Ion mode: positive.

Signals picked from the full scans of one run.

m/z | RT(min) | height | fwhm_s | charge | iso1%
158.956 | 0.44 | 7.9e1 | 6 | - | -
524.888 | 0.70 | 9.4e1 | 4 | - | -
109.996 | 0.71 | 7.9e2 | 5 | - | -
223.982 | 0.71 | 5.2e2 | 4 | - | -
182.956 | 0.71 | 4.8e2 | 4 | - | -
640.865 | 0.71 | 4.5e2 | 4 | - | -
638.868 | 0.71 | 3.4e2 | 4 | - | -
112.002 | 0.71 | 3.3e2 | 5 | 1 | 6
639.867 | 0.71 | 3.2e2 | 4 | - | -
641.866 | 0.71 | 3.2e2 | 4 | 1 | 67
224.985 | 0.71 | 2.1e2 | 4 | - | -
184.955 | 0.71 | 2.0e2 | 4 | - | -
384.916 | 0.71 | 1.8e2 | 4 | - | -
183.959 | 0.71 | 1.6e2 | 4 | - | -
671.815 | 0.71 | 1.5e2 | 3 | - | -
114.985 | 0.71 | 1.5e2 | 5 | - | -
670.820 | 0.71 | 1.3e2 | 4 | - | -
526.887 | 0.71 | 1.1e2 | 3 | - | -
111.005 | 0.72 | 3.5e2 | 4 | - | -
200.967 | 0.72 | 3.2e2 | 5 | - | -
382.916 | 0.72 | 2.4e2 | 4 | - | -
225.983 | 0.72 | 2.2e2 | 4 | - | -
268.942 | 0.72 | 1.8e2 | 3 | - | -
128.016 | 0.72 | 1.4e2 | 5 | - | -
410.916 | 0.72 | 1.3e2 | 4 | - | -
669.821 | 0.72 | 1.3e2 | 3 | - | -
151.031 | 0.72 | 1.1e2 | 5 | - | -
672.823 | 0.72 | 1.1e2 | 3 | - | -
201.969 | 0.72 | 1.0e2 | 4 | - | -
385.914 | 0.72 | 1.0e2 | 3 | - | -
412.909 | 0.72 | 9.6e1 | 4 | - | -
270.941 | 0.72 | 9.2e1 | 4 | - | -
415.872 | 0.72 | 8.7e1 | 3 | - | -
525.893 | 0.72 | 8.4e1 | 3 | - | -
296.936 | 0.72 | 7.9e1 | 3 | - | -
214.908 | 0.72 | 7.3e1 | 3 | - | -
673.812 | 0.72 | 6.9e1 | 2 | - | -
254.937 | 0.73 | 1.5e2 | 4 | - | -
140.958 | 0.73 | 1.5e2 | 4 | - | -
214.912 | 0.73 | 8.1e1 | 5 | - | -
542.715 | 0.78 | 1.3e3 | 3 | 1 | 8
794.598 | 0.78 | 1.9e2 | 3 | - | -
526.744 | 0.78 | 1.9e2 | 2 | - | -
442.787 | 0.78 | 1.1e2 | 3 | - | -
1300.345 | 0.78 | 8.2e1 | 2 | - | -
207.889 | 0.78 | 7.8e1 | 3 | - | -
458.757 | 0.79 | 1.0e3 | 3 | - | -
460.755 | 0.79 | 4.8e2 | 3 | - | -
464.720 | 0.79 | 2.9e2 | 2 | - | -
626.678 | 0.79 | 2.0e2 | 2 | - | -
382.754 | 0.79 | 2.0e2 | 2 | - | -
962.510 | 0.79 | 1.7e2 | 2 | - | -
1048.465 | 0.79 | 1.3e2 | 3 | - | -
1053.430 | 0.79 | 1.0e2 | 3 | - | -
290.837 | 0.80 | 3.1e3 | 3 | - | -
206.874 | 0.80 | 1.8e3 | 3 | - | -
292.839 | 0.80 | 1.1e3 | 3 | - | -
122.919 | 0.80 | 1.0e3 | 4 | - | -
208.879 | 0.80 | 6.2e2 | 3 | - | -
124.920 | 0.80 | 2.2e2 | 3 | - | -
374.801 | 0.80 | 2.2e2 | 3 | - | -
291.846 | 0.80 | 1.5e2 | 3 | - | -
1044.431 | 0.80 | 9.3e1 | 2 | - | -
112.893 | 0.81 | 3.7e2 | 2 | - | -
114.890 | 0.81 | 1.9e2 | 2 | - | -
175.114 | 0.82 | 4.2e2 | 2 | - | -
185.027 | 0.83 | 6.8e2 | 2 | - | -
133.058 | 0.84 | 1.3e2 | 4 | - | -
105.108 | 0.84 | 8.1e1 | 3 | - | -
130.042 | 0.85 | 5.1e2 | 4 | - | -
174.888 | 0.85 | 1.6e2 | 5 | - | -
147.071 | 0.86 | 4.0e2 | 4 | - | -
102.051 | 0.86 | 1.4e2 | 4 | - | -
104.066 | 0.86 | 1.3e2 | 3 | - | -
219.022 | 0.87 | 1.1e2 | 5 | - | -
455.101 | 0.89 | 8.6e2 | 3 | 1 | 19
138.051 | 0.90 | 2.4e2 | 2 | - | -
263.008 | 0.91 | 5.8e2 | 8 | - | -
116.064 | 0.92 | 4.6e2 | 2 | - | -
161.088 | 0.92 | 8.6e1 | 5 | - | -
127.035 | 0.93 | 2.6e2 | 3 | 1 | 10
489.179 | 0.93 | 2.3e2 | 5 | - | -
543.116 | 0.94 | 1.0e3 | 3 | 1 | 25
348.060 | 0.94 | 9.3e2 | 3 | 1 | 15
325.103 | 0.94 | 6.1e2 | 3 | - | -
276.111 | 0.94 | 4.4e2 | 4 | - | -
343.117 | 0.94 | 3.1e2 | 3 | - | -
505.162 | 0.94 | 1.9e2 | 3 | - | -
145.045 | 0.94 | 1.9e2 | 3 | - | -
685.223 | 0.94 | 1.3e2 | 2 | - | -
289.086 | 0.94 | 1.2e2 | 2 | - | -
475.169 | 0.95 | 1.2e2 | 5 | - | -
484.102 | 0.95 | 7.9e1 | 3 | - | -
381.054 | 0.96 | 3.4e3 | 8 | - | -
382.068 | 0.96 | 1.2e3 | 7 | - | -
383.068 | 0.96 | 9.2e2 | 5 | 1 | 18
723.176 | 0.96 | 6.0e2 | 4 | 1 | 26
1065.283 | 0.96 | 2.3e2 | 4 | - | -
365.095 | 0.96 | 2.0e2 | 6 | - | -
503.191 | 0.96 | 1.6e2 | 2 | - | -
